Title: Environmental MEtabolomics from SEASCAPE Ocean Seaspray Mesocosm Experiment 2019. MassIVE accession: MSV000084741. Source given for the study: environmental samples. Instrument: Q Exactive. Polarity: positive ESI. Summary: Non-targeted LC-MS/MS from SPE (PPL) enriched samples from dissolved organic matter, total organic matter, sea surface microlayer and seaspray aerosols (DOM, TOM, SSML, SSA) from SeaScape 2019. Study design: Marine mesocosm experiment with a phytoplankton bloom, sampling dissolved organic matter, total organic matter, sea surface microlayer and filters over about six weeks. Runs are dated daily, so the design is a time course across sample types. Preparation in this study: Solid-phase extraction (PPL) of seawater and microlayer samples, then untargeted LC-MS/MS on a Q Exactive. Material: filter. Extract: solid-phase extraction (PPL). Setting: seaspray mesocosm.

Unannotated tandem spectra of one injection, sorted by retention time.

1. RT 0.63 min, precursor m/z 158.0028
78.997=4, 97.007=38, 106.992=29, 120.023=2, 125.002=100, 130.008=3, 148.018=4, 152.997=1, 158.003=3

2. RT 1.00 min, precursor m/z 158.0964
78.997=1, 97.007=13, 106.992=8, 120.023=1, 125.002=35, 130.008=1, 143.013=1, 148.018=1, 152.997=1, 158.096=100

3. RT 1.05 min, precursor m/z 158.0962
78.997=2, 97.007=24, 106.992=15, 112.112=2, 120.023=1, 125.002=65, 130.008=1, 143.013=1, 148.019=3, 158.096=100

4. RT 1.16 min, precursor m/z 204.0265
108.958=6, 125.961=6, 163.000=15, 164.979=9, 171.026=19, 173.005=18, 181.010=100, 182.990=24, 199.058=7, 204.027=7

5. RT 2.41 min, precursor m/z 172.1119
107.951=1, 125.961=2, 126.037=11, 126.091=1, 130.966=4, 148.977=6, 154.086=1, 157.099=1, 166.987=2, 172.112=100

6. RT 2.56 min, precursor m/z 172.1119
107.950=1, 125.961=2, 126.037=10, 126.089=1, 130.966=3, 148.977=8, 160.043=1, 164.113=1, 166.986=1, 172.112=100

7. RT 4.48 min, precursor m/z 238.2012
107.040=36, 135.013=53, 137.059=85, 152.071=36, 164.107=77, 166.121=66, 192.101=91, 193.122=79, 220.097=80, 220.170=100

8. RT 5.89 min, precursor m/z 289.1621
219.089=1, 257.136=91, 271.151=85, 289.161=100

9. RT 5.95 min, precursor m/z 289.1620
219.090=1, 257.136=100, 271.151=55, 289.162=72

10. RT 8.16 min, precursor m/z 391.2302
149.023=1, 373.219=100, 374.223=16, 391.230=44

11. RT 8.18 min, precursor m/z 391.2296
149.023=1, 373.220=100, 374.223=16, 391.231=45

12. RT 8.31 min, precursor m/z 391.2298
373.220=100, 374.223=16, 391.230=43

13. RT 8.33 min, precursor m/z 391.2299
149.023=1, 373.220=100, 374.223=16, 391.230=44

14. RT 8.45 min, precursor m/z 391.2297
149.023=2, 373.219=100, 374.223=13, 391.230=44

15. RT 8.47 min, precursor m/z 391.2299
149.023=2, 373.219=100, 374.223=12, 391.230=45

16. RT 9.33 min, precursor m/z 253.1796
100.021=11, 165.090=10, 189.126=13, 195.055=10, 207.136=10, 208.095=10, 225.126=9, 235.131=9, 235.167=10, 253.177=100

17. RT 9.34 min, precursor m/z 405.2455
198.110=1, 373.219=100, 387.235=42, 405.246=40

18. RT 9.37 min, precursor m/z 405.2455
198.110=1, 345.166=1, 373.219=100, 387.234=71, 405.245=50

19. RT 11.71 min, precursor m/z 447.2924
446.280=16, 447.292=100

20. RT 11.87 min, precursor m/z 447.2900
446.281=31, 447.292=100

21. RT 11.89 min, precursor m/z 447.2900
446.281=25, 447.292=100

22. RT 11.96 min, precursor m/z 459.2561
329.194=1, 387.235=100, 388.239=15, 459.257=45

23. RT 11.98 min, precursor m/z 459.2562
329.193=1, 387.235=100, 388.239=18, 459.256=45

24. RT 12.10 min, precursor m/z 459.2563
329.192=1, 387.235=100, 388.239=14, 459.256=41

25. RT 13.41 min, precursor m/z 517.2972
387.234=2, 445.277=100, 446.280=13, 517.298=50

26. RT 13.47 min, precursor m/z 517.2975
387.234=1, 445.277=100, 446.280=20, 517.298=47

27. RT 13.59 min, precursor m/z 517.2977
387.235=1, 445.277=100, 446.280=20, 517.298=47

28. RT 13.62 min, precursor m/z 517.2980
387.233=1, 445.277=100, 446.280=17, 517.298=47

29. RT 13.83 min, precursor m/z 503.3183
149.022=1, 305.157=15, 306.160=1, 328.208=1, 387.141=1, 445.279=1, 503.319=100

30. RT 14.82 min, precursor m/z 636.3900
430.277=100, 431.275=4, 437.237=1, 445.278=2, 488.284=3, 563.338=2, 564.344=3, 604.365=28, 605.364=2, 636.393=22

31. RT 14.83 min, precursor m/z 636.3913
430.277=100, 431.280=7, 445.276=3, 474.266=1, 488.280=4, 563.341=4, 564.341=4, 604.365=27, 605.370=2, 636.393=23

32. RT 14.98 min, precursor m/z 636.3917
430.277=100, 431.280=21, 432.264=2, 445.277=3, 451.213=2, 488.282=4, 604.365=21, 605.368=6, 617.386=3, 636.392=20

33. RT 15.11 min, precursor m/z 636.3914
430.277=100, 431.281=16, 445.278=2, 474.268=1, 488.281=3, 604.366=18, 605.368=5, 636.392=16

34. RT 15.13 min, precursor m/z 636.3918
430.277=100, 431.281=14, 445.276=2, 488.282=3, 563.381=1, 604.365=19, 605.367=5, 636.392=16

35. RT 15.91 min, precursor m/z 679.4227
371.201=4, 429.245=4, 487.286=4, 505.336=2, 545.329=3, 563.376=3, 599.331=2, 621.417=18, 622.420=4, 679.423=100

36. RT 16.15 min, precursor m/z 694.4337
62.047=1, 314.193=2, 488.319=100, 489.303=22, 502.299=2, 503.315=3, 546.325=3, 621.380=2, 662.408=12, 694.434=21

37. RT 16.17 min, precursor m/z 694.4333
271.149=2, 314.193=2, 488.319=100, 489.302=17, 503.320=3, 546.320=3, 622.380=2, 662.406=15, 694.433=24

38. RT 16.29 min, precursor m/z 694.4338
314.193=2, 488.319=100, 489.311=3, 502.293=1, 503.317=3, 546.325=2, 618.417=1, 621.413=1, 662.407=14, 694.434=20

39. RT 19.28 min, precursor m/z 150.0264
65.038=1, 66.042=1, 121.028=2, 122.032=13, 150.027=100

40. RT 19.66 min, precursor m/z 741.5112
269.277=2, 269.804=2, 427.972=2, 439.817=2, 450.811=2, 505.333=83, 506.336=13, 507.569=2, 547.063=2, 741.511=100

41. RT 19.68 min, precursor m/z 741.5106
163.008=2, 163.949=2, 210.061=2, 221.930=2, 290.801=2, 370.440=3, 474.261=2, 505.334=75, 506.337=10, 741.511=100

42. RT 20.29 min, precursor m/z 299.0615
95.085=89, 109.100=45, 148.989=43, 197.132=63, 211.111=42, 211.146=79, 239.177=67, 243.172=42, 281.188=76, 285.025=100

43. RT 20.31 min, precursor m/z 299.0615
95.084=55, 109.100=93, 143.034=51, 159.078=57, 159.117=59, 194.088=51, 201.125=82, 225.163=53, 239.142=60, 281.186=100

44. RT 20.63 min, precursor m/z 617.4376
171.063=46, 172.065=2, 173.078=5, 381.260=75, 382.264=13, 407.240=100, 408.243=17, 409.256=6, 617.438=55

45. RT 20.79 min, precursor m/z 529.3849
259.167=9, 260.170=1, 293.208=48, 294.212=4, 319.188=3, 321.203=2, 529.386=100

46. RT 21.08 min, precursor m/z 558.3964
190.821=1, 214.838=1, 338.266=8, 352.281=35, 353.263=3, 390.210=2, 396.271=5, 428.293=1, 526.372=5, 558.397=100

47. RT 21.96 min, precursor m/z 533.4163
259.167=1, 297.239=94, 298.243=13, 533.416=100

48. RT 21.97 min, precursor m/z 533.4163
259.166=1, 297.240=95, 298.243=13, 533.417=100

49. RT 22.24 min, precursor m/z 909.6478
125.857=2, 153.837=2, 153.988=2, 246.740=2, 490.112=2, 547.830=2, 672.652=2, 720.271=2, 898.991=2, 909.646=100

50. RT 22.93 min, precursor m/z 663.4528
57.070=1, 147.116=1, 307.109=2, 327.076=5, 383.140=28, 439.203=76, 495.265=100, 551.327=5

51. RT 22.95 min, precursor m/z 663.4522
57.070=1, 307.108=2, 327.077=5, 363.172=1, 383.140=26, 439.203=78, 495.265=100, 551.328=7

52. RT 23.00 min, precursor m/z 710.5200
353.313=7, 361.675=7, 439.194=10, 440.205=30, 441.207=21, 495.263=18, 496.268=100, 497.271=88, 552.326=13, 553.333=28

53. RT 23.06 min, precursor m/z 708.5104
247.204=2, 266.203=1, 336.082=1, 344.051=1, 363.169=2, 383.141=8, 439.202=37, 495.265=100, 551.327=20, 607.383=3

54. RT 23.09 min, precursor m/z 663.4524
78.064=3, 270.013=3, 310.807=3, 327.077=5, 383.141=26, 439.202=79, 495.265=100, 508.762=3, 526.509=3, 551.328=6

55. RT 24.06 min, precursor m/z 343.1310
64.081=5, 65.906=4, 65.946=5, 67.962=4, 126.976=5, 187.177=5, 267.862=6, 287.259=5, 343.132=100

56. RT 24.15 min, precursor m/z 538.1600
91.057=24, 149.045=20, 167.055=54, 169.052=16, 239.094=12, 299.061=80, 300.062=41, 301.059=100, 346.974=33, 361.026=14

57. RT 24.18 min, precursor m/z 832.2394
91.057=33, 149.044=16, 167.055=57, 225.042=35, 239.094=74, 285.010=33, 299.061=100, 344.976=32, 355.068=32, 359.028=41

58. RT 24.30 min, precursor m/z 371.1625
56.041=3, 102.949=3, 108.123=3, 147.028=3, 195.229=3, 227.078=3, 235.153=3, 275.936=3, 329.195=11, 371.164=100

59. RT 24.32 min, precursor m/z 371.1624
53.014=3, 60.945=3, 107.979=3, 174.929=3, 193.940=3, 206.148=3, 307.097=3, 329.191=8, 354.802=3, 371.164=100

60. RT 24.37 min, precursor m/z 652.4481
71.085=4, 251.046=4, 297.809=2, 321.124=3, 327.078=23, 391.201=2, 397.156=60, 429.368=2, 467.233=100, 537.312=74

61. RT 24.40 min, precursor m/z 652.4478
71.085=6, 251.046=3, 321.126=4, 327.078=21, 380.470=1, 384.318=1, 397.156=60, 467.234=100, 486.387=1, 537.312=70

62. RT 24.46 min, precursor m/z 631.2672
109.026=2, 112.979=2, 142.938=13, 162.143=2, 194.106=2, 311.125=25, 343.131=100, 349.210=2, 361.140=6, 558.474=2

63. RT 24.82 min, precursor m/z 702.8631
90.976=31, 158.964=68, 215.246=1, 226.951=100, 371.161=2

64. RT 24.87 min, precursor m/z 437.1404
191.036=57, 205.052=63, 207.031=40, 232.076=36, 233.083=82, 246.091=72, 247.099=47, 334.168=100, 414.124=38, 432.135=74

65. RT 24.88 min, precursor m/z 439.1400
193.032=64, 207.047=69, 209.026=48, 234.071=41, 235.079=94, 248.086=82, 249.094=46, 336.163=100, 416.119=49, 434.130=96

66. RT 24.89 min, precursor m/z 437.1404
191.037=67, 205.052=48, 207.031=46, 232.076=47, 233.083=100, 246.091=86, 247.098=43, 334.168=82, 414.124=38, 432.135=62

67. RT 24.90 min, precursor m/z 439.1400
193.032=60, 207.046=40, 209.027=45, 234.071=43, 235.078=100, 248.086=80, 249.095=33, 336.163=78, 416.120=37, 434.130=86

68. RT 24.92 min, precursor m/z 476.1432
132.959=9, 229.031=100, 243.047=37, 257.063=40, 271.078=98, 285.097=9, 312.948=9, 323.040=12, 430.111=19, 448.169=19

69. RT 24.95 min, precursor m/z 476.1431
229.031=100, 243.047=22, 257.062=27, 271.078=94, 285.094=24, 312.947=10, 323.039=16, 326.962=11, 430.110=18, 448.169=23

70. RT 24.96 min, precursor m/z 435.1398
131.085=6, 269.099=6, 351.072=8, 367.066=11, 369.082=25, 379.088=5, 389.108=36, 407.118=100, 412.124=45, 430.134=26

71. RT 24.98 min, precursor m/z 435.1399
131.085=4, 269.099=6, 351.072=8, 367.066=11, 369.082=28, 387.093=5, 389.108=33, 407.118=100, 412.124=38, 430.134=22

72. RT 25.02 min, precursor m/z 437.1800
191.036=29, 218.061=36, 219.068=94, 231.069=33, 232.075=100, 233.084=66, 246.091=51, 311.024=25, 409.116=60, 432.135=57
